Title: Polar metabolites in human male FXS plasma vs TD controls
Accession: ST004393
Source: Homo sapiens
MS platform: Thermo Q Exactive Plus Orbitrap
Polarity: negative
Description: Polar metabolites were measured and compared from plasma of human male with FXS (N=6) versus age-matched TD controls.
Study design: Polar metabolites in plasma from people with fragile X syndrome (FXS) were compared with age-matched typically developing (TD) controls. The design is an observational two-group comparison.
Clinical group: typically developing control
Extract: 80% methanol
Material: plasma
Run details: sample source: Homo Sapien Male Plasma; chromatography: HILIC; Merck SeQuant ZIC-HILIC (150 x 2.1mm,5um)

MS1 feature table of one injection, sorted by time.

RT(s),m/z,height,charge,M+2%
312,207.077,9.3e4,-,-
312,304.053,3.0e5,-,-
314,89.030,2.1e5,-,-
314,283.164,1.1e5,1,-
314,144.019,9.2e4,-,-
315,107.024,8.7e5,-,-
315,108.019,8.0e5,-,-
315,99.019,7.1e5,-,-
315,162.066,6.4e5,-,-
315,187.062,6.2e5,-,-
315,146.035,5.1e5,-,-
315,94.003,4.6e5,-,-
315,119.024,4.5e5,-,-
315,184.062,4.5e5,-,-
315,108.038,4.5e5,-,-
315,158.046,4.3e5,-,-
315,116.024,3.9e5,-,-
315,123.019,3.8e5,-,-
315,150.030,3.7e5,-,-
315,76.003,3.6e5,-,-
315,134.071,3.5e5,-,-
315,97.039,3.4e5,-,-
315,138.030,2.9e5,-,-
315,166.061,2.9e5,-,-
315,115.014,2.7e5,-,-
315,132.019,2.6e5,-,-
315,94.029,2.6e5,-,-
315,89.015,2.6e5,-,-
315,193.072,2.4e5,-,-
315,147.030,2.4e5,-,-
315,104.024,2.4e5,-,-
315,158.035,2.3e5,-,-
315,98.035,2.2e5,-,-
315,148.062,2.1e5,-,-
315,169.051,2.1e5,-,-
315,199.062,2.0e5,-,-
315,204.088,2.0e5,-,-
315,94.040,1.9e5,-,-
315,142.040,1.9e5,-,-
315,118.004,1.9e5,-,-
315,137.046,1.8e5,-,-
315,97.003,1.8e5,-,-
315,151.061,1.8e5,-,-
315,140.045,1.8e5,-,-
315,229.084,1.6e5,-,-
315,123.030,1.6e5,-,-
315,188.093,1.5e5,-,-
315,79.029,1.3e5,-,-
315,115.050,1.3e5,-,-
315,240.089,1.3e5,-,-
315,100.003,1.3e5,-,-
315,155.045,1.3e5,-,-
315,72.992,1.3e5,-,-
315,84.019,1.3e5,-,-
315,144.045,1.2e5,-,-
315,203.057,1.2e5,-,-
315,218.068,1.2e5,-,-
315,158.054,1.2e5,-,-
315,218.104,1.2e5,-,-
315,139.014,1.2e5,-,-
315,136.014,1.1e5,-,-
315,172.051,1.1e5,-,-
315,130.080,1.1e5,-,-
315,187.081,1.0e5,-,-
315,126.055,1.0e5,-,-
315,165.041,1.0e5,-,-
315,108.032,1.0e5,-,-
315,189.041,9.8e4,-,-
315,96.044,8.9e4,-,-
315,180.077,8.6e4,-,-
315,165.066,8.4e4,-,-
315,125.071,8.4e4,-,-
315,249.089,8.2e4,-,-
315,178.073,7.6e4,-,-
315,152.082,7.0e4,-,-
315,149.994,7.0e4,-,-
315,220.084,6.9e4,-,-
316,215.064,1.4e5,-,-
316,150.041,8.2e4,-,-
318,314.931,1.6e5,-,-
319,209.949,3.1e5,-,-
319,315.928,1.1e5,-,-
321,235.953,7.9e5,-,-
321,137.023,9.4e4,-,-
321,142.086,8.5e4,-,-
322,313.931,8.7e5,-,-
322,181.036,5.7e5,-,-
322,391.909,2.0e5,-,-
322,100.984,9.9e4,-,-
322,236.953,9.8e4,-,-
322,404.105,8.5e4,-,-
322,220.084,7.7e4,-,-
324,130.082,1.4e5,-,-
324,166.050,8.2e4,-,-
325,139.003,7.5e4,-,-
325,158.081,7.0e4,-,-
326,120.065,3.9e5,-,-
326,122.071,3.2e5,-,-
326,267.110,2.4e5,-,-
326,89.036,1.0e5,-,-
